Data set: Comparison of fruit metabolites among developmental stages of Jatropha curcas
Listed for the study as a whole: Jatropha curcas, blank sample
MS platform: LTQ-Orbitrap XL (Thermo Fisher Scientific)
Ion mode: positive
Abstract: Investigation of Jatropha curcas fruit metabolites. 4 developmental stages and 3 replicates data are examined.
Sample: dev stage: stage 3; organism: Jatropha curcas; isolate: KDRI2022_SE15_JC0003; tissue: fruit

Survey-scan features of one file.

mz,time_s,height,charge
417.034,772,3.3e4,-
102.090,774,3.5e4,-
261.144,776,9.5e4,-
256.118,776,4.3e4,-
253.128,776,3.2e4,-
503.282,778,8.4e4,-
269.081,780,2.2e5,-
268.061,780,7.3e4,-
188.092,780,6.6e4,-
232.022,780,5.8e4,-
297.076,780,3.4e4,-
203.139,782,1.0e5,-
141.959,782,9.5e4,-
329.139,782,5.8e4,-
237.019,782,5.7e4,-
371.145,782,3.9e4,-
250.050,784,2.3e5,1
223.058,784,1.4e5,-
195.063,784,1.1e5,-
236.089,784,5.5e4,-
548.932,784,3.3e4,-
297.058,786,1.2e5,-
209.024,786,1.1e5,-
227.035,786,1.1e5,-
125.986,786,8.1e4,-
236.164,786,7.4e4,-
235.185,786,7.0e4,-
235.176,786,6.5e4,-
196.154,786,5.6e4,-
255.120,786,3.1e4,-
189.123,787,1.9e5,-
290.171,787,4.1e4,-
563.832,787,3.5e4,-
135.065,787,3.1e4,-
176.032,789,2.5e5,-
314.144,789,1.1e5,-
151.096,789,8.9e4,-
512.161,789,5.5e4,-
205.113,789,4.8e4,-
297.118,789,4.4e4,-
1140.655,789,3.4e4,-
548.597,789,3.3e4,-
538.127,791,2.9e5,1
551.351,791,1.5e5,-
1120.729,791,4.4e4,-
190.144,791,3.4e4,-
298.149,793,3.2e5,1
352.102,793,1.0e5,-
303.105,793,4.7e4,-
153.018,793,4.5e4,-
326.181,793,3.9e4,-
190.050,793,3.5e4,-
166.121,795,1.2e5,-
682.182,795,6.7e4,1
159.076,795,6.0e4,-
227.044,795,5.8e4,-
371.037,795,5.6e4,-
537.103,795,5.4e4,-
976.452,795,5.3e4,2
449.224,795,5.1e4,-
689.114,795,4.4e4,1
431.058,795,4.3e4,-
206.102,795,3.8e4,-
146.081,797,6.5e4,-
553.595,797,5.1e4,-
171.029,799,1.1e5,-
357.040,799,8.8e4,-
151.039,799,5.3e4,-
417.097,799,4.2e4,-
185.117,799,4.0e4,-
173.117,799,3.3e4,-
206.531,800,9.4e4,-
235.174,800,7.1e4,-
181.011,800,6.7e4,-
398.066,800,5.2e4,-
124.039,802,3.3e5,-
212.092,802,1.1e5,-
182.985,802,8.7e4,-
346.197,802,6.5e4,-
235.186,802,5.3e4,-
534.936,802,4.0e4,-
380.042,802,3.5e4,-
163.000,802,3.4e4,-
469.353,804,3.6e4,-
161.081,804,3.3e4,-
262.165,804,3.2e4,-
566.519,804,3.0e4,-
812.419,806,1.1e5,-
167.013,806,6.1e4,-
818.412,808,2.4e5,-
1118.723,808,1.8e5,1
510.022,808,1.5e5,-
527.048,808,1.3e5,-
512.161,808,7.8e4,-
190.995,808,5.6e4,-
834.908,808,5.5e4,-
1147.757,808,5.0e4,-
430.065,808,4.9e4,-
186.118,808,4.3e4,-
254.009,808,4.0e4,-
179.064,808,4.0e4,-
244.191,808,3.8e4,-
168.123,808,3.2e4,-
241.180,810,4.2e4,-
492.995,810,3.1e4,-
269.113,812,3.3e4,-
139.531,814,3.1e4,-
206.048,817,7.9e4,-
178.027,817,3.8e4,-
563.330,819,6.7e4,-
436.342,819,6.6e4,1
563.933,821,7.4e4,-
215.139,821,5.4e4,-
419.213,821,4.6e4,-
184.133,823,3.1e4,-
166.123,825,2.0e5,-
520.261,825,1.1e5,-
217.155,827,1.7e5,-
286.128,827,7.3e4,-
350.108,829,2.9e5,-
403.045,829,1.9e5,1
355.063,829,1.0e5,1
447.208,829,1.0e5,-
449.069,829,6.7e4,-
227.044,829,5.8e4,-
144.066,829,5.7e4,-
689.114,829,5.1e4,-
682.182,829,4.8e4,-
537.103,829,4.3e4,-
371.037,829,3.8e4,-
171.029,829,3.3e4,-
253.118,830,4.7e4,-
976.452,830,4.6e4,2
185.117,830,4.0e4,-
259.129,830,3.7e4,-
214.517,830,3.4e4,-
219.056,830,3.4e4,-
512.161,832,2.2e5,1
519.092,832,5.4e4,-
417.198,832,4.1e4,-
411.700,834,1.1e5,-
235.169,834,3.8e4,-
173.076,836,1.6e5,-
150.073,836,8.4e4,-
433.229,838,1.3e5,-
415.198,838,6.7e4,2
130.526,838,6.4e4,-
553.929,838,3.4e4,-
1146.754,840,5.8e4,-
207.985,840,5.7e4,-
412.202,840,5.3e4,-
348.176,840,4.5e4,-
418.170,840,4.3e4,-
266.123,840,3.5e4,-
547.237,842,1.3e5,3
551.853,842,9.5e4,-
548.597,842,4.1e4,-
558.919,842,3.5e4,-
163.096,844,1.2e5,-
145.086,844,9.4e4,-
325.149,844,8.8e4,-
411.951,844,7.5e4,-
342.176,844,4.0e4,-
349.107,844,3.5e4,-
134.987,845,2.1e5,-
235.175,845,7.1e4,-
297.108,845,6.6e4,-
564.268,845,6.0e4,-
158.000,845,3.2e4,-
230.175,845,3.2e4,-
240.134,847,6.2e4,-
376.171,847,5.2e4,-
1139.652,847,4.2e4,-
216.159,849,4.0e4,-
329.128,849,3.6e4,-
629.951,849,3.3e4,3
139.039,851,3.5e5,-
315.029,851,2.7e5,1
361.035,851,2.3e5,1
267.047,851,1.8e5,-
513.082,851,9.1e4,-
199.060,851,9.1e4,-
183.036,851,9.0e4,-
157.050,851,8.6e4,-
162.523,851,6.9e4,-
375.087,851,4.7e4,-
344.990,851,4.7e4,-
559.087,851,4.5e4,-
449.087,851,4.0e4,-
305.123,851,3.7e4,-
361.053,851,3.5e4,-
111.044,851,3.4e4,-
415.045,853,1.2e5,-
467.082,853,9.6e4,-
153.018,853,6.0e4,-
456.072,853,5.9e4,-
212.531,853,5.1e4,-
982.954,853,4.7e4,2
171.528,853,4.4e4,-
153.017,853,4.1e4,-
